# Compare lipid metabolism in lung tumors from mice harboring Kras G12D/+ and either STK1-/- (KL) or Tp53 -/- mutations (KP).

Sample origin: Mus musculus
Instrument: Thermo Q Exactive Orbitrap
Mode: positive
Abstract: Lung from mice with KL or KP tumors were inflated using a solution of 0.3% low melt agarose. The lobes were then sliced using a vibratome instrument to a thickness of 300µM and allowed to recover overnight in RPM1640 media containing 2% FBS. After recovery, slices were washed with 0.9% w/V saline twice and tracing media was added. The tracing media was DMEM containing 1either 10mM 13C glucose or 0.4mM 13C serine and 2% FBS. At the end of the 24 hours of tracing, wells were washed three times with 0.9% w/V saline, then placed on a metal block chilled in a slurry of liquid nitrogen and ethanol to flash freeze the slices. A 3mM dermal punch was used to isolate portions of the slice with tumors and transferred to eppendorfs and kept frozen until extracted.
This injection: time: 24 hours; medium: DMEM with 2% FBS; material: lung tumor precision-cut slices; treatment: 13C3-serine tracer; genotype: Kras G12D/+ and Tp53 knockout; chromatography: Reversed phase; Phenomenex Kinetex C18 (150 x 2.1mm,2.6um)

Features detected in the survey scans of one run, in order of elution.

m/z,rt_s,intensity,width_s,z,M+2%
1461.145,793,1.0e6,5,1,-
1510.157,793,9.0e5,6,1,105
587.548,793,7.9e5,7,-,-
625.519,794,3.7e6,6,1,-
957.859,794,1.5e6,7,1,-
618.546,794,1.0e6,6,-,-
814.558,794,8.7e5,11,-,-
861.808,794,7.6e5,15,-,-
820.697,794,6.9e5,5,-,-
908.770,794,6.8e5,8,-,-
698.254,794,3.2e6,5,1,33
665.511,794,2.7e6,6,1,-
620.597,794,2.1e6,6,-,-
802.572,794,1.9e6,7,-,-
621.601,794,1.4e6,6,-,-
1279.352,794,1.3e6,7,-,-
765.679,794,1.2e6,10,-,-
666.545,794,1.0e6,6,1,-
912.836,794,8.3e5,25,-,-
626.572,795,1.3e6,4,-,-
898.653,795,9.8e5,28,-,-
710.571,795,3.8e6,13,1,-
775.668,795,2.5e6,6,1,22
954.848,795,2.3e6,23,1,-
608.527,795,1.0e6,5,1,-
602.565,795,6.5e5,5,-,-
806.648,796,3.6e6,4,1,29
641.511,796,3.4e6,5,1,-
1136.803,796,2.3e6,6,1,49
598.540,796,2.3e6,6,1,-
563.503,796,2.2e6,5,1,-
1276.354,796,1.6e6,7,1,-
623.617,796,1.2e6,3,1,-
819.694,796,8.4e5,7,-,-
591.571,796,7.9e5,7,-,-
999.811,796,7.7e5,21,1,-
988.927,796,6.7e5,19,-,-
619.529,796,5.1e6,6,1,12
604.602,796,2.5e6,5,1,-
622.614,796,1.7e6,5,-,-
1074.774,796,1.4e6,5,1,-
632.597,796,1.3e6,5,1,-
902.729,796,9.7e5,9,-,-
1280.351,796,8.3e5,7,-,-
837.764,796,8.0e5,13,-,-
914.852,796,7.5e5,9,-,-
582.582,796,7.3e5,4,-,-
695.573,796,6.4e5,11,-,-
687.575,797,3.0e6,8,-,-
616.530,797,2.0e6,6,1,-
614.587,797,1.5e6,5,1,-
846.637,797,1.4e6,6,-,-
836.542,797,1.3e6,64,1,-
828.647,797,1.2e6,12,-,-
718.610,798,4.1e6,6,1,10
745.622,798,1.6e6,5,1,-
682.634,798,1.2e6,5,1,-
651.534,798,7.5e5,6,1,-
540.534,798,1.3e6,4,-,-
669.545,798,9.1e5,5,-,-
832.663,799,2.2e6,6,1,-
686.571,799,6.9e6,10,-,-
850.668,799,3.2e6,6,-,-
784.614,799,2.4e6,10,-,-
648.629,799,2.0e6,6,-,-
802.690,799,1.6e6,6,1,-
1574.329,800,2.9e6,4,1,67
829.651,800,7.3e5,10,-,-
630.618,800,2.6e6,6,1,22
834.671,800,7.7e5,3,-,-
1561.298,800,7.5e5,3,-,-
852.673,800,7.3e5,6,-,-
1568.254,800,6.2e5,5,1,-
1547.245,801,1.4e6,9,-,-
649.632,801,1.1e6,5,-,-
1653.324,801,9.0e5,4,-,-
1549.253,801,9.4e5,7,-,-
1587.314,801,8.0e5,5,1,-
851.640,802,2.9e6,9,1,25
1594.269,802,1.7e6,6,1,47
808.620,802,8.1e5,7,-,-
785.652,802,6.9e5,14,-,-
748.586,802,2.1e6,8,1,-
1635.418,802,1.9e6,5,1,50
838.677,802,1.4e6,10,-,-
1648.343,802,1.1e6,6,1,66
796.622,802,1.1e6,14,-,-
1548.251,803,9.9e5,8,-,-
825.070,803,9.4e5,8,-,-
821.733,803,8.6e5,9,-,-
802.529,803,7.6e5,7,-,-
758.595,803,7.5e5,7,-,-
1603.308,803,1.8e6,6,1,82
1593.267,803,1.6e6,7,-,-
1679.342,803,1.5e6,6,1,52
830.606,803,1.3e6,5,-,-
1575.276,803,7.5e5,5,-,-
833.156,804,1.0e6,6,-,-
844.722,804,7.1e5,8,-,-
793.641,804,6.6e5,8,-,-
